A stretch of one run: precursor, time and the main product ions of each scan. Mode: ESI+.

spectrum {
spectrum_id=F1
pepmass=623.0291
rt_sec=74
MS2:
157.0478:61;
165.1640:65;
249.9900:62;
282.0532:77;
284.8947:61;
330.9523:71;
340.0756:64;
365.9080:61;
393.9678:64;
469.0863:60;
472.7357:64;
488.9985:67;
540.0054:100;
549.9728:65
}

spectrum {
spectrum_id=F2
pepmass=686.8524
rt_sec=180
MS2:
156.0926:11;
189.0824:29;
286.1383:100;
287.1451:20;
343.1649:19;
423.7372:11;
425.9415:11;
430.2477:12;
477.5579:12;
513.2615:13;
527.2452:15;
593.3116:22;
640.8570:11;
686.8509:85
}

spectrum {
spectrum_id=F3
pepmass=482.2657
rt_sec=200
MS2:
99.0535:67;
112.0862:59;
159.0770:62;
174.1422:72;
183.1483:60;
184.0695:59;
211.1070:61;
255.1390:62;
260.1611:64;
298.1539:60;
313.9616:71;
355.0686:60;
359.0727:61;
482.2666:100
}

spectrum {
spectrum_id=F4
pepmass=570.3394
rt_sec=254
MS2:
86.0978:11;
125.0034:19;
129.0988:9;
143.1173:10;
171.0064:11;
184.0025:9;
184.0738:100;
185.0736:9;
205.1712:11;
217.0669:10;
277.2303:9;
445.1111:10;
513.7356:10;
570.3392:10
}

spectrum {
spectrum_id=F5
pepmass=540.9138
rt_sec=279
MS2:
153.0013:22;
210.0654:21;
211.0697:30;
226.0671:23;
310.8701:24;
354.9426:77;
355.9481:26;
375.9344:20;
379.0332:39;
380.0379:37;
381.0301:100;
444.9216:22;
538.9525:23;
540.9133:43
}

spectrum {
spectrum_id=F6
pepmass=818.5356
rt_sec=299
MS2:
150.9771:14;
351.2140:17;
353.2331:29;
432.2957:12;
434.1120:12;
487.9750:13;
488.2993:100;
489.2980:49;
490.3024:12;
506.2697:13;
510.2682:13;
584.5394:12;
606.8510:12;
708.2097:12
}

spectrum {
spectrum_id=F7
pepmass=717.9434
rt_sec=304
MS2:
337.2520:25;
385.2488:15;
412.2867:100;
413.2884:34;
430.2963:67;
448.3073:39;
466.3155:35;
467.3255:18;
485.2899:16;
485.7910:28;
488.2979:56;
489.3008:29;
504.2644:47;
505.2625:26
}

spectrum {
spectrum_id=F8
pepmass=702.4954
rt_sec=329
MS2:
178.2029:9;
184.0747:11;
273.0560:8;
288.2906:100;
306.8665:8;
312.1576:9;
339.1378:7;
344.3154:7;
399.9434:9;
437.1821:9;
454.2618:12;
455.1816:8;
499.9561:8;
507.3078:8
}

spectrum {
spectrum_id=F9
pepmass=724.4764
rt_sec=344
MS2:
164.9187:6;
184.0704:7;
236.7343:7;
327.1614:6;
329.1455:7;
335.2175:6;
373.2410:8;
409.1652:7;
437.1938:100;
437.2425:11;
438.1981:20;
439.1982:9;
482.7984:9;
505.0356:6
}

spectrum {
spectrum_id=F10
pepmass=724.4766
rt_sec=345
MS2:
164.9214:18;
203.1175:13;
239.1752:12;
245.0768:15;
326.2743:12;
412.4789:13;
417.9308:12;
437.1914:100;
438.1974:54;
439.1955:18;
444.3265:13;
453.1609:15;
466.8846:14;
531.0396:15
}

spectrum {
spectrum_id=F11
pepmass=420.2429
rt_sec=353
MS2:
109.1013:40;
118.0825:47;
136.9290:42;
142.9351:63;
188.9782:38;
195.0934:38;
280.0508:40;
280.9930:40;
302.1874:39;
329.1136:42;
372.2477:38;
373.2301:71;
391.2735:40;
420.2410:100
}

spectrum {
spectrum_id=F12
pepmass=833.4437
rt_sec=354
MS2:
105.0746:6;
109.0992:6;
184.0768:11;
299.1678:7;
339.2223:6;
409.1392:7;
427.0916:6;
435.2158:7;
437.1931:100;
438.1978:29;
439.2035:9;
455.2667:6;
536.9334:7;
555.1692:7
}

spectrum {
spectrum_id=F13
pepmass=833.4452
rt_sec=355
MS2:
184.0735:9;
264.9154:11;
300.8858:9;
419.2376:15;
437.1935:100;
438.1387:8;
438.1949:33;
440.1632:10;
457.0837:10;
489.9530:9;
503.1081:9;
507.7065:8;
552.1288:9;
601.1597:10
}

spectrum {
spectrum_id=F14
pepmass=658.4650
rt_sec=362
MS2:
96.9480:9;
98.0944:8;
164.9189:15;
244.2627:100;
245.2663:14;
305.2842:9;
339.2404:7;
383.0167:7;
425.9137:7;
429.9802:8;
437.1941:22;
438.1961:9;
529.8450:8;
567.1624:8
}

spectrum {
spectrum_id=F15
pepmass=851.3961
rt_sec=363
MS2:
111.0446:4;
119.0876:3;
182.1223:3;
415.2177:3;
416.2147:5;
434.0082:3;
437.1931:100;
438.1973:33;
439.1553:3;
439.1992:11;
483.0997:3;
524.9146:4;
582.7191:3;
676.2202:3
}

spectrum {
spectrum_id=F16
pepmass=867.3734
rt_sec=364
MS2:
266.0845:8;
387.2217:8;
430.9987:8;
437.1917:24;
438.2066:15;
453.1667:100;
454.1699:28;
455.1792:13;
477.1022:9;
602.8810:9;
603.5363:10;
604.5257:18;
605.5447:12;
666.2601:8
}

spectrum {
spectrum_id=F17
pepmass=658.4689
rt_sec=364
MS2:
119.0825:16;
242.2562:13;
244.2636:100;
245.2692:25;
246.2682:14;
296.9506:14;
303.2358:16;
342.7458:14;
357.0644:13;
369.1509:14;
398.3667:17;
437.1902:37;
496.0258:15;
525.8577:18
}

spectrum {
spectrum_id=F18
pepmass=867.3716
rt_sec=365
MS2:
262.0403:10;
349.2199:7;
369.9916:7;
437.1902:21;
438.1918:13;
453.1670:100;
454.1708:32;
454.5329:7;
455.1705:20;
459.0575:7;
603.5422:8;
604.5396:9;
605.5336:11;
606.5491:9
}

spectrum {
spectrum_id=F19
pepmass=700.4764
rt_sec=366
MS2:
119.0889:7;
132.0784:6;
135.0904:8;
268.2615:35;
269.2627:8;
286.2734:100;
287.2789:22;
288.2890:27;
395.1237:6;
400.8978:7;
415.2049:6;
437.1905:29;
438.1969:12;
498.0730:6
}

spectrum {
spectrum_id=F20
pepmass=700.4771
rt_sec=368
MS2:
119.0835:9;
184.0723:14;
227.2071:8;
247.1317:10;
268.2620:100;
269.2663:10;
286.2735:97;
287.2733:32;
288.2914:41;
289.2905:13;
414.2531:8;
437.1959:32;
439.2082:13;
452.1118:9
}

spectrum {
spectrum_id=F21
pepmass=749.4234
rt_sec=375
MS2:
119.0804:11;
184.0771:9;
225.1507:7;
267.2614:8;
288.2903:7;
335.2245:9;
340.2776:9;
377.1883:7;
432.0976:7;
437.1934:100;
438.1926:23;
439.2012:10;
450.3391:7;
605.5511:17
}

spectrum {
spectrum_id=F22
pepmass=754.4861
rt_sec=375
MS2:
119.0826:7;
184.0736:9;
259.1334:7;
275.1556:7;
285.2137:7;
337.2311:11;
339.1565:8;
405.2924:7;
437.1941:100;
438.1977:30;
439.2029:11;
494.4855:7;
601.3549:7;
657.8013:7
}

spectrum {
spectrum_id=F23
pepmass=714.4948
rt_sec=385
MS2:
86.0978:10;
184.0736:9;
252.2669:11;
265.2521:9;
282.2787:100;
283.2814:33;
300.2897:27;
316.3169:14;
377.7057:9;
437.1883:21;
488.9813:10;
573.1622:10;
577.5187:13;
578.5302:9
}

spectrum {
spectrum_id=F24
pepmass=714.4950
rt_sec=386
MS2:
87.0467:8;
184.0761:11;
239.2446:8;
252.2730:8;
264.2727:13;
282.2801:100;
283.2834:25;
284.2852:9;
300.2874:19;
301.1793:8;
301.2862:11;
406.3378:14;
437.1964:25;
577.5295:15
}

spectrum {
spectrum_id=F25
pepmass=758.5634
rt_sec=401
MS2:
119.0846:14;
126.0492:9;
184.0725:100;
184.1061:8;
185.0752:9;
266.0035:12;
302.3011:12;
324.2929:9;
441.1395:8;
494.4892:12;
497.3531:9;
504.1250:8;
702.4131:9;
714.1627:9
}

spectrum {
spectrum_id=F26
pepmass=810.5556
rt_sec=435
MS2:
86.1088:8;
89.0585:9;
107.1089:8;
126.0448:8;
133.0865:23;
142.9817:10;
146.9835:11;
184.0728:100;
221.1330:8;
237.1078:9;
529.7809:8;
531.2552:9;
633.1017:8;
810.5673:18
}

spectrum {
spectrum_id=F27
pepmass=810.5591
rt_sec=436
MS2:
125.0048:14;
131.0684:14;
146.9818:13;
165.0108:13;
177.1134:21;
184.0730:100;
208.0014:28;
219.1275:14;
265.1642:14;
335.2578:18;
437.1532:12;
578.5140:16;
703.4252:13;
810.5579:23
}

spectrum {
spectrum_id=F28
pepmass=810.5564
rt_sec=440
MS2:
89.0584:15;
125.0002:9;
133.0852:41;
177.1156:12;
184.0713:100;
193.1212:18;
194.1253:11;
208.0138:12;
247.2048:12;
291.2311:18;
335.2582:10;
339.1598:9;
397.2447:10;
549.3017:9
}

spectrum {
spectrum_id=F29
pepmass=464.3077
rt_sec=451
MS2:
127.0378:18;
156.0730:23;
164.9267:15;
171.0635:10;
171.0919:9;
186.0844:19;
215.0986:12;
280.1873:9;
293.2529:9;
337.1642:16;
337.2265:10;
378.3051:11;
447.9886:10;
464.3092:100
}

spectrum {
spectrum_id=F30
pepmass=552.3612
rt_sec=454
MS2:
109.0970:31;
121.1018:25;
139.0724:27;
168.0711:24;
176.9948:27;
184.0718:26;
191.0357:24;
215.0884:28;
258.2762:63;
301.1374:32;
363.1790:26;
466.3263:27;
550.6511:25;
552.3587:100
}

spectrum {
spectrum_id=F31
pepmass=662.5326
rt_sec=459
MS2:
264.2720:19;
317.2391:14;
319.2233:50;
320.2279:20;
321.2379:22;
331.2589:15;
363.2527:15;
366.2979:100;
367.2992:27;
368.3229:16;
417.1796:16;
467.3274:17;
502.4875:20;
503.5028:23
}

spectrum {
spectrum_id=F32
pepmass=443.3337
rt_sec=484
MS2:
75.0760:12;
109.1012:11;
118.0846:11;
120.9575:11;
123.0566:13;
123.1161:12;
135.1228:11;
140.1436:12;
151.0406:12;
273.3055:12;
277.2433:11;
281.2891:11;
343.2319:13;
443.3351:100
}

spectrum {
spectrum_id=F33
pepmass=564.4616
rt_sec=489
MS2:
119.0891:11;
120.0829:18;
133.0878:10;
270.2796:65;
271.2760:26;
284.3109:10;
286.3121:10;
301.3166:12;
302.2041:10;
310.3163:11;
321.2146:12;
325.2083:16;
335.2211:11;
564.4628:100
}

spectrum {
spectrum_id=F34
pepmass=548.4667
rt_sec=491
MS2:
124.0840:12;
147.1160:11;
149.0706:10;
219.1757:79;
221.1535:10;
249.2205:11;
252.2516:14;
265.1408:11;
267.0938:11;
270.2787:52;
271.2805:19;
293.2081:15;
430.3633:11;
548.4650:100
}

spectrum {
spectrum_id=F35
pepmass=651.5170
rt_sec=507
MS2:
172.1205:6;
277.2134:8;
305.2424:8;
319.1892:6;
319.2220:9;
319.2574:9;
319.2993:7;
321.2397:100;
322.2436:35;
323.2136:7;
347.2510:7;
351.2542:9;
353.2653:21;
354.2654:7
}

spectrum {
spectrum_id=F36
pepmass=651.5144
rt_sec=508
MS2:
213.0841:9;
264.2708:19;
275.2340:8;
319.2221:21;
319.2585:13;
321.2030:11;
321.2390:100;
322.2448:40;
322.2838:10;
323.2134:11;
323.2271:12;
335.2171:8;
351.2549:25;
353.2660:26
}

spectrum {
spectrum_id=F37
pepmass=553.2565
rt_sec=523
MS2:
88.0752:5;
97.1027:5;
119.0939:5;
131.0957:5;
133.0696:5;
266.1385:8;
270.1953:5;
270.2790:10;
271.2751:7;
298.3112:7;
419.1843:5;
434.3523:5;
550.6321:9;
553.2578:100
}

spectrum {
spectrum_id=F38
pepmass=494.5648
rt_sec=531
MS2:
98.9883:9;
125.0603:9;
127.0578:9;
127.9714:9;
173.0973:10;
181.1616:9;
184.0787:9;
203.0495:11;
271.2381:9;
271.3140:10;
349.2682:10;
413.3312:11;
486.3997:9;
494.5629:100
}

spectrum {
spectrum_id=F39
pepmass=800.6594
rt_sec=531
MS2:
81.0750:4;
125.0019:4;
184.0728:100;
253.2661:5;
264.2696:14;
265.2715:7;
282.2769:4;
338.3444:4;
590.5896:5;
602.5857:10;
603.5880:5;
620.5988:7;
620.6520:5;
782.6418:5
}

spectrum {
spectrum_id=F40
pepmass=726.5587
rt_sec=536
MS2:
146.9836:30;
184.0751:38;
289.1512:11;
339.2805:14;
358.3387:11;
361.3214:11;
403.3453:10;
542.4888:77;
543.4888:26;
544.4884:17;
589.5518:12;
666.4818:100;
668.4994:18;
726.5510:18
}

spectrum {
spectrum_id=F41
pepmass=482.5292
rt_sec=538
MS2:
107.0882:14;
166.0593:12;
193.1047:12;
227.1743:11;
236.1262:40;
258.2795:17;
282.3137:19;
367.4115:12;
395.2821:13;
439.3336:11;
465.5138:12;
480.3774:15;
480.5478:73;
482.5325:100
}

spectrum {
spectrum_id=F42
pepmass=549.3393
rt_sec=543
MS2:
138.0500:9;
217.1203:9;
219.1775:8;
225.0743:17;
254.2795:8;
377.1910:30;
378.1936:17;
434.2507:9;
437.2154:22;
438.2208:13;
489.3180:28;
490.3228:14;
547.3893:16;
549.3391:100
}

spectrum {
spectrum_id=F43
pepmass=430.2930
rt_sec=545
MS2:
95.0882:18;
118.0846:21;
120.0796:40;
121.0865:15;
139.0787:22;
145.0379:15;
285.2101:17;
301.1458:15;
318.1682:26;
319.1742:28;
321.3807:14;
324.3264:24;
325.3282:15;
430.2911:100
}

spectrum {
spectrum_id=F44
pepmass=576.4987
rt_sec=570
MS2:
151.1020:13;
219.1736:30;
220.1748:22;
269.0963:19;
298.3134:100;
299.3176:23;
374.3528:13;
437.3966:17;
463.2300:21;
464.2467:14;
573.4387:16;
574.4147:18;
574.4949:15;
576.4952:49
}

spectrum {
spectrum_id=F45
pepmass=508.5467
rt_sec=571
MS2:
133.0835:5;
139.1173:5;
149.1364:6;
184.0735:7;
254.2843:9;
256.2635:17;
257.2714:6;
282.3165:9;
285.2961:6;
286.3128:8;
463.8580:5;
492.5482:10;
493.5657:6;
508.5468:100
}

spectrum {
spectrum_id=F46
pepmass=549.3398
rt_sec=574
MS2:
179.0654:14;
185.0837:18;
207.0637:42;
225.0783:37;
233.1241:21;
321.1283:11;
377.2049:28;
411.3857:21;
433.2603:21;
437.2154:33;
489.3171:29;
490.3236:12;
547.4017:16;
549.3403:100
}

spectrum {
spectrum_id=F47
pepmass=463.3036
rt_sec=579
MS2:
99.0496:13;
124.0841:12;
125.0892:12;
127.0683:15;
157.0628:12;
345.2271:13;
351.1771:31;
352.1770:23;
356.2949:13;
367.1830:12;
376.3276:12;
392.3496:12;
409.8953:16;
463.2995:100
}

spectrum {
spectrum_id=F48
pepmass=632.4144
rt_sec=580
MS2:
211.0957:26;
217.1297:20;
251.0999:17;
259.2164:17;
261.1178:17;
264.2772:32;
325.1671:23;
334.1667:17;
411.3091:17;
435.1273:20;
572.3901:27;
575.3488:18;
585.4769:18;
632.4155:100
}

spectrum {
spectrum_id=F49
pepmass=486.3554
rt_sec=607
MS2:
119.0889:4;
123.1186:4;
124.1106:4;
167.0696:6;
226.2523:5;
259.2857:6;
262.1035:15;
301.1855:5;
374.2302:55;
375.2301:13;
465.5160:9;
483.5337:24;
484.5321:7;
486.3550:100
}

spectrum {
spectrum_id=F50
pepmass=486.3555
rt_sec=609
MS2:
144.1104:3;
157.1025:3;
226.2602:3;
241.2198:6;
254.2844:9;
262.1034:6;
321.1264:4;
374.2295:49;
375.2354:12;
376.2373:4;
483.5332:17;
484.4453:6;
484.5424:5;
486.3544:100
}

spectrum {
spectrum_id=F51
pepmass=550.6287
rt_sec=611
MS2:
164.1104:9;
225.1261:12;
226.1185:11;
248.1243:10;
264.2661:14;
270.2753:12;
278.2443:15;
311.2891:9;
337.2483:20;
467.3811:13;
508.5377:17;
548.4044:9;
548.4484:9;
550.6296:100
}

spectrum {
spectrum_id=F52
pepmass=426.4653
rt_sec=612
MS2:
92.0536:16;
107.0862:17;
121.0275:20;
144.8321:20;
206.2059:16;
214.1788:30;
226.2513:24;
244.2662:27;
259.1332:17;
274.1276:23;
324.3266:46;
325.3248:19;
424.4124:24;
426.4661:100
}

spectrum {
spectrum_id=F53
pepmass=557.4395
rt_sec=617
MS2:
140.0706:8;
174.1477:7;
208.1200:7;
255.3172:7;
270.2786:16;
271.2917:8;
283.2616:16;
311.2948:18;
312.3005:22;
509.5895:8;
522.0043:9;
554.5500:13;
555.5540:15;
557.4365:100
}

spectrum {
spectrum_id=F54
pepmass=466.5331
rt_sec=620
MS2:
79.0525:7;
95.0825:6;
105.0706:7;
133.0817:7;
182.1004:7;
197.1583:7;
206.1083:8;
214.1791:8;
242.2857:7;
254.2488:15;
270.2440:7;
282.2696:6;
285.2884:7;
466.5329:100
}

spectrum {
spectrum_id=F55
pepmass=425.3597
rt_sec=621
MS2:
91.0506:6;
99.0830:6;
118.0842:6;
121.0993:6;
149.1309:6;
230.1212:7;
268.2965:6;
269.1829:6;
270.1655:6;
278.0606:8;
283.3024:6;
324.3250:16;
361.3394:7;
425.3589:100
}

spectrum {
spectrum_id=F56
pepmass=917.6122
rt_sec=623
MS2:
415.1736:100;
471.2369:85;
527.3002:96;
528.3013:30;
563.2236:25;
581.2371:59;
582.2435:22;
620.2973:18;
637.2960:63;
638.2980:21;
675.3519:34;
693.3641:50;
731.4093:32;
749.4170:29
}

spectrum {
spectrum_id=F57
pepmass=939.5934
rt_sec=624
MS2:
415.1767:8;
416.1822:9;
471.2465:11;
472.2432:9;
527.3017:11;
528.3086:6;
582.2426:7;
620.2894:6;
638.2957:8;
639.3005:6;
693.3624:7;
694.3669:9;
749.4255:8;
939.5972:100
}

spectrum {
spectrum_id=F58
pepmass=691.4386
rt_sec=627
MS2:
91.0549:7;
184.0746:12;
189.0926:10;
205.0862:10;
251.0903:26;
252.0920:6;
269.1062:8;
325.1642:12;
519.2987:16;
579.3174:8;
631.4121:13;
688.4747:11;
689.4779:13;
691.4390:100
}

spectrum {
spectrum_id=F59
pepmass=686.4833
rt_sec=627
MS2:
132.1005:12;
205.0840:31;
233.0781:11;
251.0900:100;
252.0938:21;
269.1003:68;
307.1543:19;
308.1500:21;
325.1642:30;
326.1656:15;
365.2121:10;
450.4563:10;
519.2743:10;
576.3476:10
}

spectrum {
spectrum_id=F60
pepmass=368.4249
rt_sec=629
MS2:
93.0671:15;
95.0838:13;
129.0777:14;
139.1356:15;
145.1095:15;
147.1182:15;
192.1774:13;
213.1190:13;
264.2669:13;
268.2611:19;
324.3214:23;
366.2459:14;
366.8206:13;
368.4248:100
}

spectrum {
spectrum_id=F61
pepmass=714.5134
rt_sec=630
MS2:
105.0146:9;
137.1327:8;
184.0743:100;
189.1639:9;
251.0897:15;
255.2313:10;
256.0927:7;
263.2368:9;
269.0997:17;
307.0792:7;
325.1673:12;
575.4988:27;
576.5130:14;
577.5178:15
}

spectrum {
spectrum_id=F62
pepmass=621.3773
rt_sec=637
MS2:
140.0800:54;
247.2697:49;
264.2644:48;
264.2884:44;
266.1855:49;
301.2796:44;
337.2757:91;
339.2848:58;
618.6023:48;
618.7401:44;
619.4644:63;
619.5596:65;
619.5994:100;
621.3751:96
}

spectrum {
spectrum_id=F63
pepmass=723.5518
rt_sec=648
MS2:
95.0900:12;
132.1047:14;
146.9814:14;
184.0734:100;
185.1315:12;
229.2197:12;
274.1480:17;
302.1315:18;
320.1528:38;
321.1529:17;
376.2089:12;
666.4880:18;
685.4312:12;
685.4700:14
}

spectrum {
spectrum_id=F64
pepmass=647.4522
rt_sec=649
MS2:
89.0613:11;
97.0990:11;
124.0866:10;
132.1017:15;
152.0810:15;
166.0444:10;
183.1248:10;
262.2505:11;
264.2708:22;
281.2666:11;
282.2790:12;
535.3331:12;
644.5463:17;
647.4489:100
}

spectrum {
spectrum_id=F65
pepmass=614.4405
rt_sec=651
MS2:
118.0835:7;
152.0955:6;
175.0724:8;
178.1022:7;
239.0912:9;
280.2570:7;
313.2710:8;
369.3552:9;
403.2621:8;
445.3162:7;
502.3152:35;
503.3192:7;
571.3792:7;
614.4389:100
}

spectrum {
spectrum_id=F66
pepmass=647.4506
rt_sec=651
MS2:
83.0831:7;
149.0829:7;
152.0808:7;
167.1782:7;
245.0522:7;
264.2680:7;
311.2981:7;
319.2216:7;
423.1965:18;
535.3186:11;
537.3252:7;
644.5635:9;
645.5564:7;
647.4508:100
}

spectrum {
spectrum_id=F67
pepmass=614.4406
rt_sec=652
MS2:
175.1460:4;
205.1417:6;
207.1605:5;
239.0924:6;
265.2732:5;
338.2784:5;
372.1879:7;
383.4527:5;
390.1873:10;
502.3163:26;
503.3236:7;
577.5010:5;
612.5104:4;
614.4404:100
}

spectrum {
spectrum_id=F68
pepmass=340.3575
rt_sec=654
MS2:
83.0829:11;
95.0866:15;
97.1006:18;
111.0804:11;
120.0888:13;
125.1468:11;
183.1187:13;
215.1465:12;
215.1698:12;
233.2269:12;
296.3064:12;
298.3202:13;
326.1947:12;
340.3557:100
}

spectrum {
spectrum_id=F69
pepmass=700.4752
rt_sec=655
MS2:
49.9859:10;
159.0771:10;
184.0731:100;
185.0760:14;
236.1292:10;
264.2644:21;
265.2698:10;
343.1876:10;
427.3173:11;
459.3089:14;
518.4847:17;
536.5016:11;
698.5842:10;
700.4750:41
}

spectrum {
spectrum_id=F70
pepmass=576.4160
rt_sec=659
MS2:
124.0844:23;
136.0879:21;
161.1344:17;
180.0996:16;
310.2005:19;
363.1725:100;
419.2338:39;
475.2952:18;
476.2913:17;
520.3531:19;
533.4199:20;
536.5759:16;
573.4484:16;
574.5131:46
}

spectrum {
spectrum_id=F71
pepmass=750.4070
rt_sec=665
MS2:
135.0881:9;
184.0751:67;
184.1964:9;
185.0803:8;
578.5281:11;
605.5495:21;
611.5117:10;
709.3792:100;
710.3845:51;
710.4860:7;
711.3792:63;
712.3823:26;
713.3843:8;
748.5136:11
}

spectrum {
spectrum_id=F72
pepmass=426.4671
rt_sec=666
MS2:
51.9284:19;
97.1007:12;
101.0558:13;
136.0716:14;
155.1404:14;
179.0716:13;
203.0721:13;
241.2702:13;
244.2597:31;
245.2693:13;
324.3278:26;
324.3701:15;
325.3295:18;
426.4632:100
}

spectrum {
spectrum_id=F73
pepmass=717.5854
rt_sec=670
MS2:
141.8215:6;
184.0728:100;
252.2690:11;
264.2721:16;
265.2688:8;
267.0820:13;
272.2620:9;
285.0957:8;
518.4852:9;
519.4916:6;
575.4969:7;
576.5127:7;
577.5186:17;
578.5233:10
}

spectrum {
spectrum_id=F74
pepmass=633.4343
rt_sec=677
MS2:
101.0722:26;
109.0805:15;
110.0772:17;
184.0806:13;
232.1145:13;
264.2673:22;
280.2602:14;
447.3782:15;
521.3021:32;
589.4326:15;
631.4736:15;
631.5485:13;
631.6151:22;
633.4310:100
}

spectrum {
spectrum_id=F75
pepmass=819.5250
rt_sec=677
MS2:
116.0800:16;
184.0744:100;
185.0770:31;
227.2013:30;
277.1077:18;
283.2698:18;
323.1095:22;
362.1497:17;
815.5182:18;
815.5842:19;
816.5658:31;
817.5609:18;
817.6221:17;
819.5244:87
}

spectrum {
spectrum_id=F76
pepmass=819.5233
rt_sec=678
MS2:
184.0732:66;
207.1234:10;
255.2353:16;
277.2203:9;
278.1611:11;
302.1405:11;
323.1100:13;
379.1839:13;
639.4349:10;
657.5923:10;
759.5050:10;
816.5586:29;
817.5627:19;
819.5190:100
}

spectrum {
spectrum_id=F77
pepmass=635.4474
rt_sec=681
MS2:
101.0709:15;
121.0994:11;
242.0794:14;
262.2480:17;
264.2671:34;
280.2561:13;
282.2779:13;
521.3032:21;
523.3217:18;
545.5705:10;
591.4162:11;
633.4326:39;
633.5025:24;
635.4489:100
}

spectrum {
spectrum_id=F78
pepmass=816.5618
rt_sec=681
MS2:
146.9819:9;
184.0728:100;
259.0964:7;
277.1036:10;
283.1207:10;
305.1066:7;
323.1123:16;
454.2523:8;
759.5056:10;
760.5867:7;
813.5735:12;
814.5494:10;
814.7134:8;
816.5547:44
}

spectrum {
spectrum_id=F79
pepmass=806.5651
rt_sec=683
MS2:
146.9809:14;
184.0737:100;
185.0811:8;
361.1475:6;
603.5405:6;
623.4906:8;
625.5236:13;
626.5172:7;
627.5355:6;
705.5367:6;
749.5097:11;
751.5228:10;
752.5337:6;
806.5659:7
}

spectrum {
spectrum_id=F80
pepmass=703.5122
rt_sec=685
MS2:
102.1380:6;
125.0827:6;
163.0812:8;
176.9926:6;
181.0458:7;
182.0931:7;
184.0740:72;
185.0837:7;
482.5123:9;
520.5164:6;
591.3873:20;
699.5146:9;
701.4229:13;
703.5156:100
}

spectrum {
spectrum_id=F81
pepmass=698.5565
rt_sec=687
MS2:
101.0710:19;
105.0714:13;
124.0839:16;
133.0808:11;
181.0486:31;
184.0791:12;
207.0658:14;
207.1200:13;
235.0616:29;
253.0706:100;
254.0770:13;
271.1141:12;
309.1339:17;
557.4465:13
}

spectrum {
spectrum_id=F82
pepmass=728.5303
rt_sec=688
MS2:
184.0733:39;
209.0807:18;
235.0938:35;
261.0794:20;
264.2690:40;
279.0869:100;
280.0935:24;
297.0969:97;
340.2136:18;
353.1595:74;
354.1633:18;
452.3451:21;
520.5104:17;
587.5300:21
}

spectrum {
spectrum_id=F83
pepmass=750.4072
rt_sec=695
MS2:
184.0732:43;
185.0810:9;
269.1022:7;
339.2917:9;
591.5579:7;
611.5435:8;
689.5042:9;
709.3814:100;
710.3819:41;
711.3792:45;
712.3821:12;
747.5171:8;
748.5331:10;
748.6062:6
}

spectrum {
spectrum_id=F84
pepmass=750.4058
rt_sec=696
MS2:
184.0721:31;
354.1704:7;
427.2310:6;
522.3959:7;
606.5446:12;
607.5614:7;
611.5395:8;
709.3796:100;
710.3849:56;
711.3814:53;
711.4794:6;
712.3854:18;
747.5043:8;
748.5264:11
}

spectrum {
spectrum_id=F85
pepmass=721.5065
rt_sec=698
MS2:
101.0699:14;
183.9646:15;
184.0725:100;
185.0825:11;
294.1341:15;
352.4184:10;
394.7569:10;
437.1450:10;
454.4485:11;
577.5129:13;
578.5236:18;
607.3983:21;
685.4333:26;
701.3865:10
}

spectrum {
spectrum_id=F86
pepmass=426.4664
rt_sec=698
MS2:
85.0295:13;
95.0452:12;
118.0868:14;
195.1516:15;
203.2168:12;
208.0885:21;
227.2493:21;
244.2586:11;
298.0822:13;
327.2409:11;
342.3119:12;
365.3381:12;
384.3173:12;
426.4661:100
}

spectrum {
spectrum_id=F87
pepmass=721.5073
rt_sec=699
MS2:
101.0691:18;
124.0886:24;
184.0735:100;
185.0777:42;
275.1028:14;
294.1349:21;
308.1529:17;
393.2496:13;
551.3243:17;
577.5215:20;
579.5260:14;
607.3870:21;
663.4733:26;
685.4380:44
}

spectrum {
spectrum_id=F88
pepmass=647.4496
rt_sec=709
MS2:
149.0591:9;
195.0647:8;
213.0737:25;
214.0782:9;
252.2699:13;
264.2689:100;
265.2713:16;
282.2805:28;
423.1938:7;
489.0735:7;
535.3311:7;
537.3428:7;
589.4424:16;
647.4515:44
}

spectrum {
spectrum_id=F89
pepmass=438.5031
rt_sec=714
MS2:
100.1187:11;
173.1285:9;
180.9891:11;
257.0220:12;
270.3195:10;
284.1365:8;
291.1522:8;
352.6828:13;
353.6877:11;
378.4509:11;
381.2248:10;
410.3979:10;
423.4057:10;
438.5051:100
}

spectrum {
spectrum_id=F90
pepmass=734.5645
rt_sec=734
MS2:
121.0666:10;
125.0001:8;
161.0636:10;
184.0732:100;
185.0768:8;
225.0766:8;
243.0869:9;
306.1246:10;
320.1478:20;
345.1829:13;
417.3612:8;
591.5439:11;
593.5306:8;
734.5660:9
}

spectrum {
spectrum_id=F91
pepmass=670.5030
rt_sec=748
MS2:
165.1178:9;
166.1258:9;
193.1136:9;
227.1231:9;
239.0838:11;
300.2031:9;
446.2494:11;
558.3787:12;
559.3792:12;
629.3748:10;
629.4649:11;
667.3907:10;
668.3852:13;
670.4982:100
}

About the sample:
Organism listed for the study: Homo sapiens
Mass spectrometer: maXis
Study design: Co-cultures of cystic fibrosis sputum samples with fermented food samples were grown in the WinCF system. Designs include fermented foods alone, sputum alone, sputum with food, and fermented foods at varying pH.
Sample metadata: material: fermented food; food sample: FF6
Dataset: CF Sputum vs. Food
Accession: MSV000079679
